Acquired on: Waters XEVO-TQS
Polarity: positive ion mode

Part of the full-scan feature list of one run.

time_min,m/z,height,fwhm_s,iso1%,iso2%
12.03,533.687,5.8e6,14,-,-
12.03,288.995,3.1e6,7,-,-
12.03,289.059,3.1e6,6,-,-
12.03,80.978,3.0e6,8,-,-
12.03,495.796,3.0e6,23,-,-
12.03,427.950,2.7e6,25,-,-
12.03,99.924,2.6e6,14,-,-
12.03,82.963,2.6e6,25,-,-
12.03,80.594,2.6e6,10,-,-
12.03,517.045,2.6e6,10,-,-
12.03,450.928,2.6e6,12,-,-
12.05,139.927,8.9e6,12,-,-
12.05,139.863,8.3e6,17,-,-
12.05,140.183,7.3e6,15,-,-
12.05,533.751,7.0e6,16,-,-
12.05,140.247,4.8e6,17,-,-
12.05,289.123,4.1e6,11,-,-
12.05,280.098,3.7e6,11,-,-
12.05,56.144,3.6e6,132,-,-
12.05,96.724,3.6e6,138,-,-
12.05,534.775,3.2e6,5,-,-
12.05,289.187,2.8e6,10,-,-
12.05,82.707,2.5e6,15,-,-
12.06,534.327,7.7e6,11,-,-
12.06,533.815,6.3e6,22,-,-
12.06,531.575,3.2e6,9,-,-
12.06,288.931,3.0e6,9,-,-
12.06,214.237,2.9e6,8,-,-
12.06,88.915,2.7e6,12,-,-
12.06,59.793,2.7e6,11,-,-
12.06,109.013,2.3e6,7,-,-
12.08,139.607,7.0e6,12,-,-
12.08,98.324,5.8e6,10,-,-
12.08,55.760,3.9e6,78,-,-
12.08,534.583,3.8e6,9,-,-
12.08,533.623,3.4e6,21,-,-
12.08,88.723,2.4e6,13,-,-
12.10,59.985,2.9e6,13,-,-
12.10,183.067,2.1e6,14,-,-
12.11,60.049,2.9e6,9,-,-
12.11,181.082,2.8e6,14,-,-
12.11,177.050,2.7e6,17,-,-
12.11,69.970,2.7e6,13,-,-
12.11,146.904,2.6e6,7,-,-
12.11,82.771,2.4e6,26,-,-
12.11,148.760,2.4e6,10,-,-
12.13,534.647,3.3e6,14,-,-
12.13,117.013,2.9e6,9,-,-
12.13,116.757,2.8e6,13,-,-
12.13,117.077,2.7e6,10,-,-
12.13,147.032,2.3e6,16,-,-
12.15,116.885,3.2e6,20,-,-
12.15,96.532,3.1e6,13,-,-
12.15,133.271,3.1e6,24,-,-
12.15,80.786,2.4e6,13,-,-
12.15,57.617,2.2e6,6,-,-
12.15,195.228,2.2e6,6,-,-
12.16,147.096,3.0e6,21,-,-
12.16,97.300,2.8e6,23,-,-
12.16,288.867,2.7e6,13,-,-
12.16,213.917,2.6e6,9,-,-
12.18,58.449,6.4e6,6,-,-
12.18,279.458,3.7e6,37,-,-
12.18,59.857,2.9e6,14,-,-
12.18,59.665,2.7e6,12,-,-
12.18,118.613,2.3e6,10,-,-
12.20,177.242,3.1e6,11,-,-
12.20,146.712,3.0e6,8,-,-
12.20,80.914,2.4e6,13,-,-
12.21,539.639,4.1e6,14,-,-
12.21,532.343,2.9e6,8,-,-
12.21,427.694,2.5e6,16,-,-
12.21,214.173,2.3e6,8,-,-
12.21,83.091,2.0e6,8,-,-
12.23,293.604,3.4e6,17,-,-
12.23,176.986,3.0e6,29,-,-
12.23,138.583,2.9e6,12,-,-
12.25,180.890,2.4e6,13,-,-
12.25,148.888,2.0e6,5,-,-
12.26,56.080,3.8e6,51,-,-
12.26,540.855,3.7e6,33,-,-
12.26,531.383,3.2e6,13,-,-
12.26,58.257,3.2e6,8,-,-
12.26,374.442,3.1e6,5,-,-
12.26,88.979,3.0e6,18,-,-
12.26,57.617,2.4e6,7,-,-
12.26,373.674,2.4e6,5,-,-
12.26,428.206,2.4e6,9,-,-
12.28,177.114,2.7e6,8,-,-
12.28,137.111,2.4e6,6,-,-
12.30,528.246,4.9e6,63,-,-
12.31,146.776,2.9e6,15,-,-
12.33,123.158,3.9e6,16,-,-
12.33,122.902,3.1e6,17,-,-
12.33,118.742,3.0e6,9,-,-
12.35,55.952,4.1e6,104,-,-
12.35,176.794,4.1e6,15,-,-
12.35,55.696,3.8e6,34,-,-
12.35,139.287,3.7e6,8,-,-
12.35,176.922,3.2e6,9,-,-
12.35,122.774,3.1e6,9,-,-
12.35,100.244,2.9e6,4,-,-
12.35,59.985,2.2e6,6,-,-
12.36,554.424,4.0e6,45,-,-
12.36,554.488,3.5e6,9,-,-
12.36,176.602,2.9e6,6,-,-
12.36,279.970,2.5e6,7,-,-
12.36,100.116,2.3e6,9,-,-
12.38,316.389,6.5e6,19,-,-
12.38,94.996,3.0e6,18,-,-
12.38,117.013,2.9e6,17,-,-
12.38,83.027,2.9e6,13,-,-
12.38,164.825,2.8e6,9,-,-
12.38,531.318,2.6e6,12,-,-
12.40,153.368,4.9e6,45,-,-
12.40,123.094,3.9e6,21,-,-
12.40,88.787,3.3e6,12,-,-
12.40,122.838,3.2e6,17,-,-
12.40,136.919,2.7e6,8,-,-
12.40,294.052,2.5e6,12,-,-
12.41,102.100,8.0e6,22,-,-
12.41,316.453,4.5e6,20,-,-
12.41,133.079,4.5e6,88,-,-
12.41,133.271,3.8e6,9,-,-
12.41,89.107,3.7e6,37,-,-
12.41,428.270,3.4e6,8,-,-
12.41,293.475,2.8e6,7,-,-
12.41,554.616,2.2e6,9,-,-
12.43,428.078,3.6e6,22,-,-
12.43,531.510,3.2e6,8,-,-
12.43,428.142,2.6e6,9,-,-
12.45,316.005,1.0e7,17,-,-
12.45,101.844,6.5e6,18,-,-
12.45,101.716,4.7e6,18,-,-
12.45,176.858,3.9e6,13,-,-
12.45,539.703,3.7e6,72,-,-
12.45,123.222,3.4e6,10,-,-
12.45,316.517,3.3e6,6,-,-
12.45,540.919,3.2e6,25,-,-
12.45,317.157,3.1e6,9,-,-
12.45,316.965,3.0e6,8,-,-
12.45,146.712,2.9e6,13,-,-
12.45,146.968,2.9e6,21,-,-
12.45,373.802,2.6e6,9,-,-
12.45,83.155,2.3e6,6,-,-
12.45,316.581,2.1e6,13,-,-
12.46,316.197,9.8e6,15,-,-
12.46,315.813,8.4e6,18,-,-
12.46,316.133,8.1e6,19,-,-
12.46,101.780,7.4e6,17,-,-
12.46,173.978,4.8e6,35,-,-
12.46,55.824,4.1e6,58,-,-
12.46,101.524,3.9e6,13,-,-
12.46,102.356,3.6e6,16,-,-
12.46,123.030,3.0e6,10,-,-
12.46,122.710,2.7e6,9,-,-
12.46,284.387,2.7e6,7,-,-
12.46,80.978,2.5e6,13,-,-
12.48,315.621,6.4e6,18,-,-
12.48,102.292,6.4e6,18,-,-
12.48,102.164,6.1e6,15,-,-
12.48,102.228,5.5e6,19,-,-
12.48,101.652,5.1e6,20,-,-
12.48,101.588,4.8e6,20,-,-
12.48,279.394,4.2e6,127,-,-
12.48,89.043,3.7e6,22,-,-
12.48,280.995,3.3e6,13,-,-
12.48,248.160,2.9e6,6,-,-
12.48,324.582,2.8e6,5,-,-
12.48,317.285,2.5e6,9,-,-
12.50,315.685,9.3e6,17,-,-
12.50,315.877,8.9e6,17,-,-
12.50,316.261,8.9e6,17,-,-
12.50,315.941,8.5e6,17,-,-
12.50,553.144,4.1e6,22,-,-
12.50,134.935,3.7e6,29,-,-
12.50,173.786,3.5e6,29,-,-
12.50,280.930,3.5e6,13,-,-
12.50,280.866,3.5e6,8,-,-
12.50,563.513,3.2e6,30,-,-
12.50,280.674,3.1e6,11,-,-
12.50,56.144,3.0e6,5,-,-
12.50,176.986,2.8e6,15,-,-
12.52,316.069,9.6e6,19,-,-
12.52,315.749,8.3e6,18,-,-
12.52,316.325,7.7e6,20,-,-
12.52,102.036,7.4e6,12,-,-
12.52,174.042,4.0e6,19,-,-
12.52,173.722,4.0e6,15,-,-
12.52,173.914,3.6e6,26,-,-
12.52,122.966,3.2e6,24,-,-
12.52,57.809,2.9e6,21,-,-
12.52,281.058,2.8e6,17,-,-
12.52,88.851,2.8e6,11,-,-
12.53,152.152,9.2e6,55,-,-
12.53,101.908,7.7e6,19,-,-
12.53,101.972,6.8e6,20,-,-
12.53,563.385,5.6e6,36,-,-
12.53,306.276,5.1e6,29,-,-
12.53,315.557,4.1e6,19,-,-
12.53,280.738,3.7e6,13,-,-
12.53,181.595,3.4e6,7,-,-
12.53,208.925,2.8e6,13,-,-
12.53,140.119,2.8e6,11,-,-
12.55,151.896,8.4e6,55,-,-
12.55,180.634,4.7e6,19,-,-
12.55,173.530,3.9e6,22,-,-
12.55,56.016,3.5e6,126,-,-
12.55,134.615,3.5e6,24,-,-
12.55,324.646,3.1e6,19,-,-
12.55,122.774,3.1e6,7,-,-
12.55,513.973,3.0e6,7,-,-
12.55,316.901,2.8e6,13,-,-
12.55,166.617,2.8e6,43,-,-
12.55,140.183,2.6e6,4,-,-
12.55,134.807,2.5e6,9,-,-
12.57,240.031,3.4e6,13,-,-
12.57,280.802,3.3e6,17,-,-
12.57,97.236,3.2e6,11,-,-
12.57,563.577,3.1e6,10,-,-
12.58,496.436,3.9e6,40,-,-
12.58,239.903,3.5e6,22,-,-
12.58,174.106,3.5e6,16,-,-
12.58,152.472,3.4e6,25,-,-
12.58,83.091,3.3e6,8,-,-
12.58,176.730,2.8e6,12,-,-
12.60,539.639,3.4e6,10,-,-
12.60,82.899,3.3e6,39,-,-
12.60,176.858,3.3e6,16,-,-
12.60,146.840,2.6e6,15,-,-
12.60,164.633,2.4e6,7,-,-
12.60,208.797,2.2e6,10,-,-
12.62,306.213,4.4e6,41,-,-
12.62,147.096,3.4e6,16,-,-
12.62,177.050,3.2e6,16,-,-
12.62,527.670,3.0e6,10,-,-
12.62,89.171,2.6e6,10,-,-
12.62,118.613,2.5e6,11,-,-
12.63,240.159,4.8e6,14,-,-
12.63,139.991,3.7e6,12,-,-
12.63,117.013,3.4e6,11,-,-
12.63,173.658,3.2e6,17,-,-
12.63,214.301,3.1e6,11,-,-
12.63,136.215,2.8e6,9,-,-
12.65,151.768,9.5e6,44,-,-
12.65,151.960,8.5e6,61,-,-
12.65,151.704,8.5e6,59,-,-
12.65,151.512,7.1e6,44,-,-
12.65,181.146,6.2e6,82,-,-
12.65,180.698,5.2e6,41,-,-
12.65,173.850,4.1e6,36,-,-
12.65,540.855,4.1e6,9,-,-
12.65,146.776,3.8e6,5,-,-
12.65,176.666,3.5e6,8,-,-
12.65,177.242,3.1e6,17,-,-
12.65,514.037,3.0e6,6,-,-
12.65,57.937,2.9e6,10,-,-
12.65,118.678,2.8e6,15,-,-
12.65,58.129,2.7e6,11,-,-
12.67,306.021,6.0e6,47,-,-
12.67,527.862,5.2e6,89,-,-
12.67,528.438,4.1e6,15,-,-
12.67,181.403,3.6e6,22,-,-
12.67,88.851,3.1e6,5,-,-
12.67,139.863,3.1e6,8,-,-
12.67,293.539,2.7e6,11,-,-
12.67,427.822,2.3e6,9,-,-
12.68,152.088,9.7e6,53,-,-
12.68,180.954,6.6e6,25,-,-
12.68,180.890,6.0e6,16,-,-
12.68,181.275,5.2e6,48,-,-
12.68,180.570,3.7e6,21,-,-
12.68,136.087,3.1e6,13,-,-
12.68,146.904,2.8e6,20,-,-
12.68,240.223,2.7e6,11,-,-
12.70,151.832,9.1e6,54,-,-
12.70,151.576,8.4e6,59,-,-
12.70,180.826,7.0e6,29,-,-
12.70,152.280,6.8e6,42,-,-
12.70,181.018,6.6e6,32,-,-
12.70,181.211,5.9e6,56,-,-
12.70,305.828,5.2e6,49,-,-
12.70,181.339,5.0e6,32,-,-
12.70,554.552,3.0e6,11,-,-
12.72,305.764,6.1e6,49,-,-
12.72,527.990,5.5e6,96,-,-
12.72,306.148,5.0e6,46,-,-
12.72,135.063,4.4e6,29,-,-
12.72,465.393,2.5e6,18,-,-
12.73,152.024,8.9e6,53,-,-
12.73,56.144,4.9e6,18,-,-
12.73,152.344,3.8e6,35,-,-
12.73,96.724,3.5e6,21,-,-
12.73,213.981,3.0e6,9,-,-
12.73,174.170,2.8e6,23,-,-
12.73,134.807,2.6e6,8,-,-
12.75,292.579,5.6e6,84,-,-
12.75,146.968,3.2e6,22,-,-
12.75,428.206,2.8e6,8,-,-
12.75,94.804,2.6e6,7,-,-
12.77,496.180,7.9e6,170,-,-
12.77,181.082,5.7e6,52,-,-
12.77,305.572,5.0e6,52,-,-
12.77,135.127,3.4e6,4,-,-
12.78,152.216,7.3e6,56,-,-
12.78,305.701,5.3e6,46,-,-
12.78,305.508,4.2e6,35,-,-
12.78,499.700,3.5e6,18,-,-
12.78,305.444,3.0e6,6,-,-
12.78,135.639,2.7e6,5,-,-
12.78,240.351,2.5e6,9,-,-
12.80,306.084,5.1e6,50,-,-
12.80,465.649,4.1e6,21,-,-
12.80,124.630,4.0e6,5,-,-
12.80,176.922,3.4e6,9,-,-
12.80,428.142,3.2e6,5,-,-
12.80,218.974,2.9e6,11,-,-
12.80,427.886,2.9e6,7,-,-
12.80,368.233,2.6e6,11,-,-
12.80,82.835,2.6e6,10,-,-
12.80,427.950,2.5e6,8,-,-
12.82,578.490,5.8e6,18,-,-
12.82,214.237,4.3e6,13,-,-
12.82,540.855,4.2e6,15,-,-
12.83,578.682,4.7e6,15,-,-
12.83,531.447,4.0e6,44,-,-
12.83,135.191,3.7e6,10,-,-
12.83,83.155,3.1e6,7,-,-
12.83,214.301,3.0e6,13,-,-
12.83,95.188,2.9e6,11,-,-
12.83,312.293,2.9e6,7,-,-
12.83,240.031,2.6e6,10,-,-
12.85,578.234,1.0e7,15,-,-
12.85,578.426,8.2e6,16,-,-
12.85,554.424,4.1e6,37,-,-
12.85,97.236,3.8e6,12,-,-
12.85,579.066,3.8e6,9,-,-
12.85,239.967,3.8e6,23,-,-
12.85,540.983,3.6e6,12,-,-
12.85,208.925,3.5e6,8,-,-
12.85,496.628,3.2e6,20,-,-
12.85,497.140,3.1e6,6,-,-
12.85,103.188,3.1e6,12,-,-
12.85,496.692,2.9e6,6,-,-
12.87,578.106,1.0e7,15,-,-
12.87,578.298,9.3e6,15,-,-
12.87,577.658,6.0e6,9,-,-
12.87,578.554,5.6e6,17,-,-
12.87,305.636,4.8e6,41,-,-
12.87,578.618,4.5e6,18,-,-
12.87,578.938,4.3e6,11,-,-
12.87,214.109,3.7e6,19,-,-
12.87,88.787,3.6e6,24,-,-
12.87,577.594,3.6e6,12,-,-
12.87,88.723,3.3e6,12,-,-
12.88,577.978,9.9e6,15,-,-
12.88,577.850,8.8e6,19,-,-
12.88,578.362,7.4e6,18,-,-
12.88,305.893,4.8e6,64,-,-
12.88,167.257,4.4e6,5,-,-
12.88,579.258,4.1e6,12,-,-
12.88,578.746,4.0e6,9,-,-
12.88,579.002,3.6e6,11,-,-
12.88,314.981,3.5e6,12,-,-
12.88,428.078,3.5e6,6,-,-
12.88,89.107,3.4e6,6,-,-
12.88,239.711,2.8e6,16,-,-
12.90,577.914,9.4e6,17,-,-
12.90,577.786,8.8e6,17,-,-
12.90,577.722,6.5e6,23,-,-
12.90,151.448,6.4e6,67,-,-
12.90,496.436,4.9e6,70,-,-
12.90,578.810,4.7e6,11,-,-
12.90,167.065,4.6e6,11,-,-
12.90,578.874,3.3e6,13,-,-
12.90,118.998,3.2e6,18,-,-
12.90,563.577,2.9e6,7,-,-
12.92,563.449,4.4e6,37,-,-
12.92,98.836,4.1e6,10,-,-
12.92,182.427,3.8e6,7,-,-
12.92,176.730,3.1e6,9,-,-
12.92,213.853,3.1e6,7,-,-
12.93,305.956,5.8e6,51,-,-
12.93,532.535,3.8e6,12,-,-
12.93,177.178,3.5e6,11,-,-
12.93,240.095,3.4e6,26,-,-
12.93,465.521,3.3e6,9,-,-
12.93,58.001,2.9e6,24,-,-
12.95,151.640,8.6e6,59,-,-
12.95,147.032,3.5e6,14,-,-
12.95,428.142,3.0e6,11,-,-
12.95,147.160,3.0e6,8,-,-
12.95,95.124,2.5e6,4,-,-
12.97,133.143,4.4e6,78,-,-
12.97,531.255,3.8e6,10,-,-
12.97,132.567,3.6e6,40,-,-
12.97,180.634,3.4e6,7,-,-
12.97,146.712,3.4e6,19,-,-
12.97,284.963,3.4e6,9,-,-
12.97,579.194,3.0e6,12,-,-
